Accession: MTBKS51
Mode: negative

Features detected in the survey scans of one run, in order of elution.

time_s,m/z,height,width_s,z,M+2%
339,480.062,4.1e0,4,-,-
341,181.121,2.8e1,5,-,-
341,102.948,2.3e1,20,-,-
341,678.122,1.2e1,7,-,-
341,127.862,7.9e0,4,-,-
341,218.869,7.1e0,4,-,-
342,510.088,2.6e1,5,-,-
342,118.991,7.7e0,7,-,-
342,765.405,3.0e0,3,-,-
342,152.906,5.1e0,7,-,-
343,100.932,9.9e0,13,-,-
343,478.078,8.1e0,2,-,-
343,162.890,6.1e0,5,-,-
344,183.014,1.2e1,4,-,-
344,205.052,6.3e0,6,-,-
345,601.246,3.2e1,5,-,-
345,663.250,3.1e1,6,-,-
345,603.277,2.2e1,4,-,-
345,807.998,1.4e1,4,-,-
345,554.110,1.2e1,4,-,-
345,602.262,1.1e1,7,-,-
345,776.315,9.5e0,4,-,-
345,690.076,2.5e1,4,-,-
345,679.144,2.0e1,3,-,-
345,695.075,1.7e1,3,-,-
345,462.095,1.7e1,4,-,-
345,103.918,1.3e1,4,-,-
345,739.076,7.1e0,4,-,-
345,133.015,6.1e0,9,-,-
345,687.071,6.1e0,4,-,-
345,850.011,5.1e0,4,-,-
345,135.891,4.1e0,7,-,-
346,786.076,1.1e1,4,-,-
346,648.256,5.9e0,5,-,-
346,613.151,2.9e1,5,-,-
346,590.164,1.3e1,5,-,-
346,607.138,1.0e1,6,-,-
346,134.892,6.1e0,4,-,-
347,678.133,1.3e1,6,-,-
347,1236.224,7.5e0,5,-,-
348,600.228,1.3e1,6,-,-
348,809.305,7.6e0,8,-,-
348,823.276,7.1e0,7,-,-
349,206.973,1.3e1,5,-,-
349,787.249,8.2e0,4,-,-
349,577.318,6.1e0,5,-,-
350,146.935,1.1e1,7,-,-
350,567.172,7.1e0,6,-,-
350,745.272,1.0e1,4,-,-
350,777.282,9.3e0,3,-,-
350,621.348,8.1e0,4,-,-
351,758.228,5.5e0,4,-,-
351,162.978,1.0e1,6,-,-
351,144.924,9.1e0,6,-,-
352,134.986,1.3e1,7,-,-
352,173.871,1.2e1,4,-,-
352,522.322,1.7e1,4,-,-
352,100.936,1.1e1,7,-,-
352,821.290,4.1e0,4,-,-
353,713.211,5.1e0,6,-,-
353,206.975,1.3e1,3,-,-
353,118.994,8.1e0,8,-,-
354,103.920,1.5e1,10,-,-
354,677.137,1.8e1,4,-,-
355,102.947,2.4e1,5,-,-
355,563.010,4.1e0,2,-,-
355,491.124,1.4e1,3,-,-
356,115.920,2.1e1,3,-,-
356,173.869,7.4e0,3,-,-
356,190.922,5.1e0,4,-,-
356,960.287,1.1e1,3,-,-
357,114.936,5.1e0,4,-,-
357,183.012,1.6e1,3,-,-
357,134.895,1.0e1,5,-,-
358,579.022,2.0e1,3,-,-
358,720.956,1.8e1,3,-,-
358,617.258,1.4e1,3,-,-
358,619.982,1.2e1,5,-,-
358,689.933,1.0e1,4,-,-
359,548.043,3.3e1,5,-,-
359,600.980,3.1e1,4,-,-
359,625.002,2.2e1,5,-,-
359,642.999,2.1e1,6,-,-
359,958.192,1.7e1,4,-,-
359,497.070,1.2e1,5,-,-
359,1487.250,3.6e1,3,-,-
359,518.072,3.6e1,4,-,-
359,957.212,3.2e1,3,-,-
359,534.024,2.6e1,7,-,-
359,1094.360,2.4e1,3,-,-
359,611.987,1.8e1,4,-,-
359,1122.362,1.8e1,3,-,-
359,984.260,1.7e1,6,-,-
359,1059.121,1.7e1,3,-,-
359,508.089,1.6e1,3,-,-
359,1048.123,1.4e1,6,-,-
360,474.090,3.4e1,5,-,-
360,152.896,3.0e1,6,-,-
360,226.877,2.6e1,8,-,-
360,875.249,2.4e1,4,-,-
